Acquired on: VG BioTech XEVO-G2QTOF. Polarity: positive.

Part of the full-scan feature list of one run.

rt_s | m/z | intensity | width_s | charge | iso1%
388 | 406.279 | 2.0e2 | 5 | - | -
388 | 277.223 | 1.7e2 | 4 | - | -
388 | 625.248 | 1.6e2 | 3 | - | -
388 | 680.397 | 1.5e2 | 4 | - | -
388 | 525.268 | 4.3e2 | 4 | - | -
388 | 765.381 | 3.9e2 | 3 | - | -
388 | 405.280 | 3.5e2 | 4 | - | -
388 | 469.273 | 2.2e2 | 2 | - | -
388 | 149.132 | 2.1e2 | 6 | - | -
388 | 273.222 | 1.7e2 | 3 | - | -
388 | 201.157 | 1.7e2 | 7 | - | -
389 | 270.232 | 2.5e2 | 4 | - | -
389 | 255.210 | 2.5e2 | 8 | - | -
389 | 518.290 | 1.9e2 | 5 | - | -
389 | 467.239 | 1.7e2 | 5 | - | -
389 | 749.389 | 1.5e2 | 5 | - | -
389 | 405.291 | 1.5e2 | 4 | - | -
389 | 223.172 | 1.3e2 | 4 | - | -
389 | 767.390 | 1.2e2 | 1 | - | -
389 | 782.402 | 3.3e2 | 3 | - | -
389 | 457.279 | 2.9e2 | 4 | - | -
389 | 607.255 | 2.1e2 | 5 | - | -
389 | 588.333 | 2.1e2 | 7 | - | -
389 | 109.028 | 1.5e2 | 3 | - | -
389 | 705.349 | 6.5e2 | 3 | 1 | 44
389 | 127.038 | 4.0e2 | 2 | - | -
389 | 707.365 | 3.6e2 | 6 | - | -
389 | 616.361 | 1.5e2 | 5 | - | -
389 | 804.334 | 1.5e2 | 2 | - | -
389 | 295.225 | 1.5e2 | 2 | - | -
390 | 609.270 | 5.5e2 | 2 | - | -
390 | 588.341 | 2.6e2 | 10 | - | -
390 | 285.188 | 2.3e2 | 3 | - | -
390 | 803.348 | 2.1e2 | 2 | - | -
390 | 766.372 | 1.9e2 | 4 | - | -
390 | 169.976 | 1.8e2 | 2 | - | -
390 | 593.299 | 1.2e2 | 6 | - | -
390 | 408.298 | 1.2e2 | 3 | - | -
390 | 578.312 | 1.1e2 | 5 | - | -
390 | 458.304 | 4.6e2 | 3 | - | -
390 | 127.041 | 3.0e2 | 10 | - | -
390 | 133.102 | 1.7e2 | 2 | - | -
390 | 125.094 | 1.4e2 | 2 | - | -
390 | 504.283 | 1.8e2 | 3 | - | -
390 | 769.430 | 1.7e2 | 3 | - | -
390 | 611.166 | 1.2e2 | 8 | - | -
391 | 751.394 | 6.6e2 | 3 | - | -
391 | 407.298 | 4.8e2 | 3 | - | -
391 | 231.050 | 3.2e2 | 4 | - | -
391 | 285.221 | 2.8e2 | 6 | - | -
391 | 553.306 | 2.4e2 | 6 | - | -
391 | 203.180 | 2.2e2 | 5 | - | -
391 | 130.966 | 1.8e2 | 13 | - | -
391 | 183.137 | 1.3e2 | 2 | - | -
391 | 586.318 | 1.2e2 | 3 | - | -
391 | 751.381 | 4.7e2 | 4 | - | -
391 | 440.283 | 4.2e2 | 2 | - | -
391 | 407.293 | 4.1e2 | 4 | - | -
391 | 90.506 | 2.2e2 | 2 | - | -
391 | 551.280 | 1.6e2 | 2 | - | -
391 | 537.215 | 1.3e2 | 5 | - | -
391 | 113.015 | 1.1e2 | 4 | - | -
391 | 534.348 | 2.9e2 | 3 | - | -
391 | 437.264 | 2.8e2 | 4 | - | -
391 | 768.406 | 2.5e2 | 4 | 1 | 74
391 | 294.190 | 1.8e2 | 3 | - | -
391 | 535.246 | 1.6e2 | 2 | - | -
391 | 221.187 | 1.4e2 | 4 | - | -
391 | 488.273 | 1.1e2 | 6 | - | -
392 | 267.175 | 7.7e2 | 4 | - | -
392 | 293.191 | 5.5e2 | 5 | - | -
392 | 487.277 | 3.3e2 | 5 | - | -
392 | 455.282 | 3.2e2 | 5 | - | -
392 | 527.217 | 1.3e2 | 4 | - | -
392 | 609.279 | 3.2e2 | 6 | - | -
392 | 437.272 | 2.3e2 | 4 | - | -
392 | 567.225 | 2.2e2 | 4 | - | -
392 | 147.115 | 1.8e2 | 4 | - | -
392 | 184.982 | 1.7e2 | 5 | - | -
392 | 125.098 | 1.5e2 | 2 | - | -
392 | 142.123 | 1.4e2 | 3 | - | -
392 | 534.360 | 1.3e2 | 4 | - | -
393 | 417.245 | 2.9e2 | 3 | - | -
393 | 265.162 | 2.3e2 | 3 | - | -
393 | 270.228 | 2.2e2 | 3 | - | -
393 | 525.216 | 2.1e2 | 2 | - | -
393 | 469.264 | 4.1e2 | 4 | - | -
393 | 311.202 | 3.4e2 | 2 | - | -
393 | 487.263 | 2.3e2 | 3 | - | -
393 | 440.288 | 1.8e2 | 2 | - | -
393 | 507.261 | 1.8e2 | 5 | - | -
393 | 158.000 | 1.2e2 | 3 | - | -
393 | 259.205 | 2.2e2 | 3 | - | -
393 | 163.039 | 1.2e2 | 3 | - | -
394 | 469.248 | 3.6e2 | 3 | - | -
394 | 110.020 | 2.9e2 | 7 | - | -
394 | 102.034 | 1.9e2 | 3 | - | -
394 | 458.299 | 1.4e2 | 4 | - | -
394 | 551.220 | 1.4e2 | 2 | - | -
394 | 505.289 | 1.3e2 | 2 | - | -
